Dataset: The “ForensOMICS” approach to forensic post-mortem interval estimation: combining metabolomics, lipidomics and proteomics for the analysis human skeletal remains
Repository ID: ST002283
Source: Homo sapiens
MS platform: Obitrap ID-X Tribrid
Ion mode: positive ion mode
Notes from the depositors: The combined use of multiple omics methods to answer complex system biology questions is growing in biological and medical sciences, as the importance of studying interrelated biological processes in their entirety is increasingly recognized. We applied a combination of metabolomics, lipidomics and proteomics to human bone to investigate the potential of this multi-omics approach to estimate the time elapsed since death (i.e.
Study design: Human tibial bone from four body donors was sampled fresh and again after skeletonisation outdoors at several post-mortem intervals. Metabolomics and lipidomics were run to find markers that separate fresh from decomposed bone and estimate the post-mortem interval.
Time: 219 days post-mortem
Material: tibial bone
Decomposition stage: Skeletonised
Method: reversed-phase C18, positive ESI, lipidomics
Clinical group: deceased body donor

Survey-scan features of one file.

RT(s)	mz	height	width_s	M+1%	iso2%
160	570.5442	1.9e5	3	-	-
160	757.0350	1.8e5	4	-	-
160	501.3418	1.8e5	5	-	-
160	656.5297	1.7e5	18	-	-
161	923.6363	8.0e5	5	104	-
161	628.4984	5.5e5	7	52	-
161	445.3676	3.4e5	6	-	-
161	673.5274	2.3e5	7	-	-
161	861.6680	2.2e5	5	-	-
161	642.5130	1.6e5	4	-	-
162	1124.8217	4.9e5	6	-	-
162	1168.8471	4.8e5	3	64	-
162	397.3577	3.6e5	4	38	-
162	608.0967	3.5e5	6	-	-
162	598.4880	3.0e5	4	-	-
162	791.5924	2.2e5	7	-	-
162	370.2953	2.0e5	5	-	-
162	353.2087	1.7e5	3	-	-
163	558.9170	2.3e5	6	-	-
163	564.4975	3.0e5	13	-	-
163	622.7728	2.5e5	10	-	-
163	483.4297	2.3e5	11	-	-
163	381.3479	2.0e5	3	-	-
163	451.3182	1.9e5	3	-	-
163	700.4824	1.7e5	9	-	-
164	515.4357	1.9e5	5	-	-
165	517.4722	7.1e5	9	40	-
165	554.4617	4.5e5	6	-	-
165	990.0687	4.3e5	8	-	-
165	902.6260	4.0e5	9	76	-
165	541.4501	3.2e5	9	-	-
165	591.5087	3.1e5	8	-	-
165	365.3528	3.0e5	7	-	-
165	436.3398	2.8e5	3	-	-
165	1114.6460	2.7e5	7	-	-
165	375.3735	2.5e5	7	-	-
165	423.3734	2.3e5	5	-	-
165	413.3527	2.0e5	9	-	-
165	664.5118	1.9e5	7	-	-
165	378.3304	1.9e5	7	-	-
165	470.8521	1.8e5	6	-	-
165	573.4981	1.8e5	7	-	-
165	459.3945	1.7e5	6	-	-
165	656.4536	1.7e5	18	-	-
166	989.0661	4.1e5	9	90	-
166	859.1017	2.7e5	7	-	-
166	545.4457	1.9e5	5	-	-
166	777.5762	1.7e5	9	-	-
166	394.3164	1.7e5	13	-	-
167	1008.7380	7.9e5	8	61	19
167	858.6004	6.4e5	9	-	-
167	524.3715	5.6e5	8	33	-
167	543.4876	4.9e5	9	-	-
167	533.2791	2.0e5	5	-	-
167	467.4356	5.3e5	7	43	-
167	409.3671	2.1e5	5	-	-
168	564.0705	3.1e5	9	-	-
169	815.0759	4.2e5	9	-	-
169	354.3365	2.3e5	6	-	-
169	358.3678	4.1e5	6	33	-
169	968.0615	2.1e5	9	130	-
169	966.7165	2.0e5	3	-	-
169	374.3783	1.9e5	4	-	-
170	549.0613	6.7e5	7	-	-
170	549.3951	1.8e5	8	-	-
170	429.3360	2.8e5	7	34	-
171	447.3467	6.8e5	7	27	-
171	965.7150	6.3e5	6	-	-
171	793.0629	5.6e5	7	-	-
171	493.4514	4.3e5	7	-	-
171	481.4513	3.4e5	6	-	-
171	363.3732	2.8e5	7	-	-
171	576.5171	2.0e5	17	-	-
171	552.4987	2.3e5	11	-	-
172	969.0627	1.8e5	6	-	-
172	470.3648	1.7e5	7	-	-
173	430.3886	3.8e5	6	-	-
173	534.7203	3.2e5	10	-	-
174	557.4439	7.1e5	3	24	-
174	439.4043	6.4e5	3	-	-
174	860.6645	5.9e5	2	-	-
174	575.5134	5.0e5	9	-	-
174	716.5145	4.9e5	2	-	-
174	400.3784	4.7e5	4	-	-
174	778.5455	4.6e5	3	-	-
174	505.4724	4.6e5	5	51	56
174	386.3418	4.3e5	6	-	-
174	783.5612	4.2e5	3	66	-
174	760.5768	3.4e5	3	-	-
174	389.3891	3.3e5	6	-	-
174	805.5717	3.2e5	9	-	-
174	674.5001	2.7e5	6	-	-
174	612.7601	2.6e5	7	-	-
174	544.4910	2.6e5	11	-	-
174	354.3727	2.5e5	6	-	-
174	887.5267	2.5e5	11	140	-
174	524.4157	2.4e5	6	-	-
174	866.0338	2.2e5	3	-	-
174	729.5904	2.0e5	15	-	-
174	793.5642	2.0e5	6	-	-
174	494.4552	2.0e5	6	-	-
174	846.5759	2.0e5	4	-	-
174	491.4571	2.0e5	4	-	-
174	417.4202	1.9e5	7	-	-
174	520.0448	1.7e5	5	-	-
175	483.8776	3.4e5	7	-	-
175	506.3923	1.8e5	11	-	-
175	514.3748	1.7e5	9	-	-
176	575.4118	2.2e5	5	-	-
177	466.4099	7.8e5	3	-	-
177	408.3680	7.6e5	6	-	-
177	712.5070	6.7e5	4	-	-
177	857.5967	6.7e5	4	-	-
177	739.5353	6.2e5	2	75	-
177	800.0574	5.9e5	3	27	-
177	761.5469	4.7e5	3	78	-
177	539.0488	4.4e5	3	-	-
177	843.5815	4.1e5	3	66	-
177	749.5379	4.1e5	7	-	-
177	489.4409	3.8e5	6	38	-
177	629.4675	3.5e5	4	-	-
177	421.3522	3.5e5	5	-	-
177	504.3669	3.3e5	3	99	-
177	433.4515	3.2e5	3	42	-
177	568.4773	3.1e5	3	-	-
177	771.5507	2.7e5	4	-	-
177	448.4512	2.7e5	7	-	-
177	391.3419	2.5e5	5	-	-
177	408.3084	2.5e5	4	41	-
177	497.3878	2.4e5	3	-	-
177	627.1009	2.3e5	7	-	-
177	1152.2615	2.2e5	6	-	-
177	864.6235	2.2e5	4	-	-
177	579.5158	2.0e5	2	-	-
177	750.0096	1.8e5	5	-	-
177	448.8390	1.8e5	9	-	-
177	460.4150	1.7e5	6	-	-
177	427.3680	6.3e5	6	28	-
177	717.5212	5.8e5	3	73	-
177	531.4877	5.6e5	6	-	-
177	904.6905	5.3e5	11	62	-
177	820.5973	4.5e5	3	-	-
177	716.5501	4.3e5	3	-	-
177	517.4719	3.9e5	6	-	-
177	902.1256	3.8e5	5	-	-
177	559.5192	3.3e5	4	-	-
177	1037.7723	3.1e5	3	40	-
177	578.5135	3.0e5	7	-	-
177	436.3992	3.0e5	3	-	-
177	865.5945	2.8e5	5	64	-
177	993.7468	2.7e5	4	-	-
177	694.5464	2.7e5	8	-	-
177	619.4378	2.7e5	5	-	-
177	447.4672	2.5e5	7	-	-
177	504.4044	2.4e5	6	-	-
177	518.4752	2.2e5	3	-	-
177	598.4878	2.0e5	4	-	-
177	773.6161	2.0e5	22	-	-
177	443.3366	1.7e5	11	-	-
177	568.4409	1.7e5	4	-	-
177	602.4734	1.6e5	3	-	-
178	371.1014	5.0e5	6	29	-
180	656.2251	7.3e5	5	57	44
180	705.5124	3.7e5	6	-	-
180	581.5606	2.8e5	6	-	-
181	696.0110	2.2e5	10	-	-
181	485.4102	2.2e5	7	-	-
181	532.4912	2.2e5	18	-	-
181	469.4147	2.1e5	3	-	-
181	387.3737	4.3e5	6	39	-
181	384.2958	2.0e5	30	-	-
181	492.8645	1.7e5	7	-	-
182	695.5095	2.3e5	10	-	-
183	367.3322	6.4e5	6	-	-
184	1024.5886	2.0e5	7	-	-
184	1131.6709	1.7e5	7	-	-
185	673.4947	4.6e5	6	83	-
185	702.4994	2.8e5	10	45	-
185	408.3086	1.8e5	5	-	-
185	368.3356	1.7e5	5	-	-
185	502.4255	1.7e5	9	-	-
185	651.4830	5.4e5	3	89	-
185	462.3943	4.2e5	7	25	-
185	363.3734	3.9e5	5	36	-
185	353.3890	2.9e5	6	-	-
185	866.0966	2.9e5	7	-	-
185	450.4668	2.7e5	14	-	-
185	922.6656	2.4e5	7	-	-
185	477.4414	2.1e5	6	37	-
185	910.1222	1.9e5	11	-	-
185	506.4199	1.9e5	5	-	-
185	510.3659	1.8e5	9	-	-
185	680.9872	1.6e5	6	-	-
186	409.3107	1.9e5	5	-	-
186	1025.0903	1.7e5	9	-	-
187	481.4517	2.3e5	7	-	-
187	663.5052	1.9e5	5	-	-
189	696.5630	2.2e5	4	-	-
189	713.0082	2.1e5	8	-	-
189	439.4044	1.7e5	4	-	-
